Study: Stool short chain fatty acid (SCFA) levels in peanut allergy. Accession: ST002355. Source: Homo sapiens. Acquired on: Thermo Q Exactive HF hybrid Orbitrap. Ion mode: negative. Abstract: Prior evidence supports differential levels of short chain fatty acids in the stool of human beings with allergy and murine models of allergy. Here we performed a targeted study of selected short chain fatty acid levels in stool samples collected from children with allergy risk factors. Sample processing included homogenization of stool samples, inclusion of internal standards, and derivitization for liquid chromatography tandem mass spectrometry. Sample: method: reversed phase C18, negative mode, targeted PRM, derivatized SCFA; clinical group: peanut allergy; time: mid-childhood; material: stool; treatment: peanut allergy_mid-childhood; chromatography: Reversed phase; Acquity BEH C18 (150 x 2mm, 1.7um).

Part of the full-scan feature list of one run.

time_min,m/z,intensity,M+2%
5.55,240.925,5.2e3,-
5.56,256.937,7.4e3,-
5.56,166.014,6.5e3,-
5.56,237.908,6.5e3,-
5.56,345.865,5.7e3,-
5.56,287.913,5.6e3,-
5.56,411.882,5.5e3,-
5.56,165.931,5.2e3,-
5.56,199.899,1.6e4,-
5.56,225.062,8.9e3,-
5.56,332.923,8.1e3,-
5.56,180.813,7.9e3,-
5.56,284.955,7.0e3,-
5.56,207.051,6.9e3,-
5.56,255.922,6.7e3,-
5.56,187.888,6.3e3,-
5.56,249.942,5.7e3,-
5.56,179.035,5.3e3,-
5.57,226.047,6.3e3,-
5.57,253.066,5.6e3,-
5.57,238.083,2.4e4,-
5.57,179.997,2.3e4,-
5.57,264.074,1.9e4,-
5.57,401.926,7.2e3,-
5.57,185.043,6.5e3,-
5.57,411.856,5.7e3,-
5.57,318.953,5.5e3,-
5.57,290.950,5.3e3,-
5.58,314.100,6.4e3,-
5.58,391.889,5.9e3,-
5.58,344.980,5.8e3,-
5.58,171.941,5.4e3,-
5.58,174.914,2.4e4,-
5.58,235.861,1.7e4,-
5.58,320.051,9.8e3,-
5.58,271.902,9.2e3,-
5.58,169.011,5.4e3,-
5.58,180.912,7.2e3,-
5.58,366.931,6.5e3,-
5.58,190.881,6.2e3,-
5.58,438.875,5.7e3,-
5.58,219.000,5.4e3,-
5.59,239.015,7.6e3,-
5.59,359.853,5.3e3,-
5.59,320.865,5.0e3,-
5.60,180.085,1.4e4,-
5.60,235.992,1.2e4,-
5.60,181.017,8.8e3,-
5.60,339.911,8.6e3,-
5.61,418.847,6.6e3,-
5.61,250.916,6.1e3,-
5.61,383.852,6.0e3,-
5.61,174.933,5.3e3,-
5.61,290.972,5.0e3,-
5.61,308.936,4.9e3,-
5.62,199.899,1.4e4,-
5.62,165.931,6.4e3,-
5.62,248.910,5.4e3,-
5.62,301.878,5.3e3,-
5.62,174.914,2.4e4,-
5.62,235.861,1.6e4,-
5.62,180.929,1.1e4,-
5.62,378.846,6.6e3,-
5.62,255.922,5.7e3,-
5.62,210.930,5.4e3,-
5.62,255.822,5.4e3,-
5.62,179.981,7.9e3,-
5.62,325.907,5.5e3,-
5.63,196.922,9.1e3,-
5.63,271.925,7.8e3,-
5.63,210.884,6.7e3,-
5.63,257.819,6.0e3,-
5.64,174.996,2.4e4,-
5.64,199.899,1.6e4,-
5.64,181.015,1.1e4,-
5.64,219.863,6.9e3,-
5.64,345.865,5.9e3,-
5.64,324.140,1.2e4,-
5.64,252.904,7.8e3,-
5.64,327.907,6.9e3,-
5.64,389.893,5.6e3,-
5.64,169.086,5.5e3,-
5.65,268.094,1.6e4,-
5.65,259.920,9.3e3,-
5.65,489.872,7.0e3,-
5.65,226.901,7.0e3,-
5.65,158.015,5.2e3,-
5.65,377.844,6.1e3,-
5.65,362.942,5.9e3,-
5.65,168.905,7.7e3,-
5.65,228.903,7.2e3,-
5.65,168.920,6.4e3,-
5.65,166.013,6.2e3,-
5.65,414.891,6.2e3,-
5.65,321.121,6.0e3,-
5.66,273.064,1.6e4,-
5.66,329.137,6.7e3,-
5.66,334.881,6.7e3,-
5.66,242.876,6.4e3,-
5.66,226.911,6.4e3,-
5.66,266.910,6.0e3,-
5.66,355.894,5.7e3,-
5.67,288.902,8.1e3,-
5.67,204.937,7.6e3,-
5.67,308.899,6.0e3,-
5.67,155.071,6.0e3,-
5.67,387.876,6.0e3,-
5.67,240.903,5.9e3,-
5.67,207.051,5.3e3,-
5.68,366.888,8.7e3,-
5.68,359.853,5.5e3,-
5.68,173.118,7.1e3,-
5.68,165.019,6.7e3,-
5.69,194.105,2.7e4,-
5.69,436.878,1.1e4,-
5.69,363.889,8.8e3,-
5.69,180.912,8.2e3,-
5.69,155.873,7.6e3,-
5.69,240.925,7.3e3,-
5.69,442.895,6.8e3,-
5.69,228.964,6.5e3,-
5.69,180.930,1.1e4,-
5.69,244.940,1.1e4,-
5.69,180.813,8.5e3,-
5.69,294.915,8.3e3,-
5.69,163.039,8.2e3,-
5.69,228.994,8.0e3,-
5.70,197.122,1.7e4,-
5.70,291.059,8.6e3,-
5.70,395.909,1.4e4,-
5.70,261.069,1.2e4,-
5.70,379.923,1.1e4,-
5.70,352.920,7.7e3,-
5.71,327.974,1.8e4,-
5.71,407.873,1.4e4,-
5.71,162.982,9.4e3,-
5.71,489.831,9.3e3,-
5.71,204.967,2.1e4,-
5.71,300.997,1.7e4,-
5.71,181.016,1.3e4,-
5.71,332.923,1.3e4,-
5.71,180.930,1.2e4,-
5.71,314.925,1.2e4,-
5.71,164.999,1.1e4,-
5.71,333.967,2.6e4,-
5.71,174.997,2.3e4,-
5.71,273.093,2.0e4,-
5.71,471.957,1.8e4,-
5.71,430.863,1.2e4,-
5.71,187.097,1.2e4,-
5.72,295.965,2.7e4,-
5.72,448.072,2.6e4,-
5.72,235.057,2.6e4,-
5.72,197.043,2.4e4,-
5.72,432.140,1.4e4,-
5.72,154.927,1.2e4,-
5.72,354.958,8.8e3,-
5.72,327.139,8.6e3,-
5.72,343.002,1.9e4,-
5.72,184.916,1.5e4,-
5.72,235.862,1.3e4,-
5.73,399.958,1.6e4,-
5.73,483.041,1.5e4,-
5.73,342.948,1.3e4,-
5.73,450.072,2.0e4,-
5.73,320.919,1.8e4,-
5.73,339.912,1.4e4,-
5.73,171.102,1.1e4,-
5.73,344.980,1.1e4,-
5.74,396.163,2.6e4,-
5.74,327.922,2.6e4,-
5.74,153.063,2.5e4,-
5.74,301.124,1.9e4,-
5.74,239.129,1.5e4,-
5.74,343.076,1.3e4,-
5.74,389.123,2.4e4,-
5.74,293.983,1.9e4,-
5.74,176.046,1.8e4,-
5.74,462.879,1.8e4,-
5.74,191.108,1.5e4,-
5.74,261.069,1.4e4,-
5.75,495.847,1.4e4,-
5.75,192.933,1.3e4,-
5.75,248.900,2.7e4,-
5.75,334.912,2.7e4,-
5.75,282.937,2.3e4,-
5.75,445.053,2.0e4,-
5.75,155.031,1.5e4,-
5.75,369.861,1.4e4,-
5.76,317.952,2.1e4,-
5.76,430.115,2.1e4,-
5.76,324.859,2.0e4,-
5.76,309.054,1.7e4,-
5.76,291.956,1.7e4,-
5.76,292.946,1.4e4,-
5.76,428.109,1.4e4,-
5.76,323.901,1.3e4,-
5.76,333.052,2.1e4,-
5.76,150.019,2.0e4,-
5.76,407.991,2.0e4,-
